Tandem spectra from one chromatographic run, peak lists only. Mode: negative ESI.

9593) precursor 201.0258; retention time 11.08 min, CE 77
59.0139  100 / 157.0364  6 / 201.0266  11

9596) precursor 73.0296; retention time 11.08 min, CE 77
73.0297  100

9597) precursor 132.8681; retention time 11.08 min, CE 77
112.1233  3 / 115.0039  4 / 127.9514  3 / 132.8681  100

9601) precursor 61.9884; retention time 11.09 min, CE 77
45.9935  6 / 61.9885  100

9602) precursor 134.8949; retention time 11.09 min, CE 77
72.9208  2 / 99.9258  13 / 111.9679  2 / 134.8949  100

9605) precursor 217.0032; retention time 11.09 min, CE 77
51.9050  6 / 59.0139  100 / 117.8746  7 / 174.9931  21 / 217.0043  10

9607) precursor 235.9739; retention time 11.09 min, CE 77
50.2772  19 / 59.0140  100 / 61.7093  18 / 97.6370  21 / 109.3966  19 / 141.5430  18

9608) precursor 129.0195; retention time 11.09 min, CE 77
46.5721  55 / 69.5434  66 / 74.8235  66 / 85.0294  100

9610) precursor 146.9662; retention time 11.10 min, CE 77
45.9935  4 / 61.9885  100

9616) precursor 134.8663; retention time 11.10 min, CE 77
45.2508  3 / 48.5507  3 / 49.3175  3 / 99.9260  24 / 134.8658  100

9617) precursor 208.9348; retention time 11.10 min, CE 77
47.6334  100 / 52.3354  84 / 61.2434  94 / 62.6522  81 / 95.2834  95 / 113.9056  90
119.0479  85 / 126.7130  76 / 159.4974  91 / 176.3286  85

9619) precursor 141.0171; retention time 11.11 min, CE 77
59.0140  100

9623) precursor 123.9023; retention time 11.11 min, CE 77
41.6495  4 / 56.3372  5 / 56.4526  4 / 59.3890  5 / 75.2784  4 / 76.8833  4
106.6777  6 / 114.9892  5 / 123.9023  100

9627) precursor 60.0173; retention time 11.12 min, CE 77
60.0173  100

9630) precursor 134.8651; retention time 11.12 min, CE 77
55.9832  3 / 99.9259  18 / 134.8658  100

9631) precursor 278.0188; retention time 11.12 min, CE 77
62.9963  41 / 123.0895  47 / 170.9897  100 / 171.1981  49 / 173.0046  74 / 187.0203  63
231.0115  48 / 231.1538  46

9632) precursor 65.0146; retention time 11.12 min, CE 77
45.3580  6 / 65.0147  100

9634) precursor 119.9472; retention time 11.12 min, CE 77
61.9885  100 / 75.0197  9 / 86.9112  10

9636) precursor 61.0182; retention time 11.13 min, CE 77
61.0182  100

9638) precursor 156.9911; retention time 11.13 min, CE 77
53.1919  6 / 59.0139  100 / 59.6650  6 / 87.2263  6

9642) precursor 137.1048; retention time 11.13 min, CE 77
99.9262  33 / 137.1050  100

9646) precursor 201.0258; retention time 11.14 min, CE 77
59.0139  100 / 157.0366  7 / 201.0248  4

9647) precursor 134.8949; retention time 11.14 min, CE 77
62.0265  2 / 99.9258  15 / 134.8949  100

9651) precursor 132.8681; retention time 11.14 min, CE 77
41.5657  3 / 42.3548  3 / 52.4265  3 / 71.0142  4 / 76.6925  3 / 118.3073  3
132.8681  100

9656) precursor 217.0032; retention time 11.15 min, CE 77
59.0139  100 / 60.9369  7 / 108.8768  8 / 174.9934  28

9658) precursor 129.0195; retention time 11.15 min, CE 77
42.3773  20 / 52.2832  19 / 60.8287  19 / 85.0298  100 / 91.4815  16 / 106.4724  18
107.3336  20

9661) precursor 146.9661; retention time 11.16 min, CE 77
45.9936  4 / 61.9885  100

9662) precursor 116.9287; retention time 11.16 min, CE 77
73.0296  3 / 77.9652  1 / 99.9260  34 / 116.9288  100

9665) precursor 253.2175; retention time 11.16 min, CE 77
59.0383  20 / 61.6898  21 / 79.4703  27 / 82.7174  20 / 162.5547  19 / 253.2194  100

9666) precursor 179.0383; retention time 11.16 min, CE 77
41.5204  99 / 63.8984  88 / 88.9607  90 / 100.0574  100

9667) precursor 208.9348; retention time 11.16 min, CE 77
76.8088  87 / 91.3693  82 / 118.1693  92 / 159.4709  100 / 164.8067  87

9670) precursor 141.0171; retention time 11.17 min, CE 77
59.0140  100

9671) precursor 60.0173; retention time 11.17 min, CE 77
60.0173  100

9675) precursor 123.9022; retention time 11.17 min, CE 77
42.1641  5 / 51.4853  5 / 65.3221  5 / 67.4426  5 / 94.0298  8 / 123.9022  100

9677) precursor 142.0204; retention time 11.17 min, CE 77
40.5399  16 / 43.3906  16 / 53.3062  17 / 59.0139  83 / 60.0173  100 / 61.2404  18
85.5550  15 / 137.0197  15

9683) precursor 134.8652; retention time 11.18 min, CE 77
53.3577  6 / 60.6711  6 / 70.6271  6 / 97.1460  7 / 99.9259  70 / 134.8660  100

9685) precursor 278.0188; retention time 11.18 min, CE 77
57.3383  65 / 60.9986  60 / 65.4833  54 / 69.2802  54 / 74.2132  65 / 95.4288  52
170.9883  100 / 173.0039  86 / 204.5337  64

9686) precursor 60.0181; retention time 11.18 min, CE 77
60.0173  100

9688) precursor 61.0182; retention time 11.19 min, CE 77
61.0182  100

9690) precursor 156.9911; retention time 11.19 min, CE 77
41.1756  6 / 41.3241  5 / 44.6085  5 / 54.6648  6 / 56.1617  5 / 59.0140  100
77.5411  6 / 82.6461  6 / 83.8735  5 / 123.3775  6

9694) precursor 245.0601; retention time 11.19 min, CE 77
61.9885  47 / 111.9680  18 / 116.0724  30 / 150.1430  19 / 160.0827  100

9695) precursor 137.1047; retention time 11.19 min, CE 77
50.8988  11 / 59.9501  12 / 99.9259  56 / 99.9517  11 / 137.1048  100

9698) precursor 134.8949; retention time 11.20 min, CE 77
52.0106  1 / 83.8920  1 / 99.9260  14 / 134.8950  100

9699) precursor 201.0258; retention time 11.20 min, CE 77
59.0139  100 / 157.0357  7 / 160.8418  3 / 182.1897  3 / 201.0257  4

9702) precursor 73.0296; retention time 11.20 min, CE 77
73.0296  100

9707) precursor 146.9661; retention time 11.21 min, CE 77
45.9936  4 / 61.9885  100

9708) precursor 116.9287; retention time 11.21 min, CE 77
73.0296  3 / 78.9857  2 / 99.9260  39 / 116.9288  100

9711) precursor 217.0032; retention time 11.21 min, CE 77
59.0138  100 / 89.9623  8 / 174.9932  35 / 185.5826  9 / 201.6847  8

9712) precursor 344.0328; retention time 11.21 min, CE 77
125.9303  44 / 128.0361  100 / 153.0659  48 / 165.9921  73 / 183.0187  74 / 197.0316  49
237.0276  57 / 254.0545  69 / 310.0489  55

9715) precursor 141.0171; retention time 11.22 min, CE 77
59.0139  100

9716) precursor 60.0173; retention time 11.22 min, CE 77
60.0173  100

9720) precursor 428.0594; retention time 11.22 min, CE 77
78.9592  100 / 96.9698  13 / 111.1082  8 / 134.0471  35 / 278.1003  8 / 293.0002  9
346.0584  19

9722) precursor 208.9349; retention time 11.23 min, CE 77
55.1521  99 / 65.9861  85 / 77.1879  100 / 105.7190  93 / 164.7378  92 / 169.4803  92

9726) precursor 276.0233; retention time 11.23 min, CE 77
74.1062  19 / 98.0625  18 / 111.9488  21 / 112.9570  24 / 168.9932  89 / 171.0090  100
171.0557  17 / 178.1118  20 / 185.0253  42 / 187.0037  30 / 197.0012  30 / 208.8786  21
226.9996  22 / 229.0153  50 / 231.0322  23

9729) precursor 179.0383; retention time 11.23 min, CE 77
48.0963  82 / 60.6941  90 / 69.1654  81 / 89.5933  100 / 105.1076  81 / 128.4148  92
141.7306  86

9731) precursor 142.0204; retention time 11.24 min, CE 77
59.0140  91 / 60.0172  100 / 67.9989  20 / 79.0115  18 / 101.9288  16

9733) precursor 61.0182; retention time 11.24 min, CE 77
61.0182  100

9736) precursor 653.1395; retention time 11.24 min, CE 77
78.9591  100 / 96.9697  15 / 134.0477  6 / 143.0471  4 / 306.0776  3 / 346.0561  41

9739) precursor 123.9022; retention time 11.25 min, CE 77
40.3082  7 / 45.9012  7 / 46.1755  7 / 66.5363  6 / 123.9024  100

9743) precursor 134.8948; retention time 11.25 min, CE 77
91.8673  1 / 99.9260  14 / 134.8950  100

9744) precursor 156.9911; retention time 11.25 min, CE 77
59.0139  100 / 113.0215  7 / 126.9807  7

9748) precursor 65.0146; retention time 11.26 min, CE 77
65.0146  100

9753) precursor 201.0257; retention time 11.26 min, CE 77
59.0139  100 / 79.9578  10 / 156.9967  21 / 157.0353  8 / 201.0263  10

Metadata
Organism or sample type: Escherichia coli
Instrument: Thermo Orbitrap Exploris 240
Preparation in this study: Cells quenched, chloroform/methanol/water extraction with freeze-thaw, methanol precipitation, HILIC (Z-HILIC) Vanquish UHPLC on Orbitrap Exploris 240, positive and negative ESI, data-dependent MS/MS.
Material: bacterial cell pellet
Time: 0 h
Treatment: untreated growth control
Strain: clinical isolate
Title: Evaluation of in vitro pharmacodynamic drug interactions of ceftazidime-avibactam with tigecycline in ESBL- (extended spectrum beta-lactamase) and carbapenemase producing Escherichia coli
